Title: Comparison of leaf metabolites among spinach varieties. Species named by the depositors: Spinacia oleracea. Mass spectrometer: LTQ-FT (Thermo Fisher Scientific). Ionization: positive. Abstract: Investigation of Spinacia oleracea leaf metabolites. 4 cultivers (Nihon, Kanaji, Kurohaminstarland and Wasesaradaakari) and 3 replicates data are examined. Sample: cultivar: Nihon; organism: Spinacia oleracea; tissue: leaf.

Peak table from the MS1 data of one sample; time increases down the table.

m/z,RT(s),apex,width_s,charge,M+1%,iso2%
810.954,179,1.6e4,15,2,63,-
304.637,179,1.2e4,14,-,-,-
609.243,179,1.1e4,35,-,-,-
117.590,179,8.3e3,16,-,-,-
305.144,179,6.7e3,10,-,-,-
308.001,180,3.8e4,14,-,-,-
235.182,182,2.8e4,8,-,-,-
394.325,186,7.2e3,11,-,-,-
812.923,188,8.9e3,27,-,-,-
570.813,190,3.5e3,24,-,-,-
377.046,191,1.1e4,19,-,-,-
308.001,195,4.5e4,36,1,17,-
188.019,195,2.1e4,34,-,-,-
610.268,195,2.0e4,94,-,-,-
548.270,195,1.2e4,26,-,-,-
641.273,195,7.4e3,11,-,-,-
554.266,195,7.0e3,22,-,-,-
411.204,195,5.6e3,18,-,-,-
415.449,196,1.9e4,16,-,-,-
378.020,196,8.4e3,24,-,-,-
117.590,196,8.0e3,18,-,-,-
189.016,196,7.3e3,30,-,-,-
190.016,196,7.0e3,17,-,-,-
405.217,196,6.6e3,42,-,-,-
269.810,196,5.3e3,11,-,-,-
609.229,196,3.2e3,24,-,-,-
235.183,199,2.3e4,8,-,-,-
405.210,199,1.7e4,255,-,-,-
405.461,199,1.2e4,110,-,-,-
625.277,199,9.0e3,89,-,-,-
810.451,201,2.4e4,26,2,86,-
189.018,201,2.2e4,36,-,-,-
609.243,201,1.4e4,31,-,-,-
1080.558,201,1.0e4,28,-,-,-
1139.658,201,8.0e3,37,-,-,-
305.143,201,7.2e3,26,-,-,-
810.972,201,6.6e3,33,-,-,-
610.268,203,2.1e4,17,-,-,-
305.139,203,3.6e3,15,-,-,-
359.751,204,6.7e3,18,-,-,-
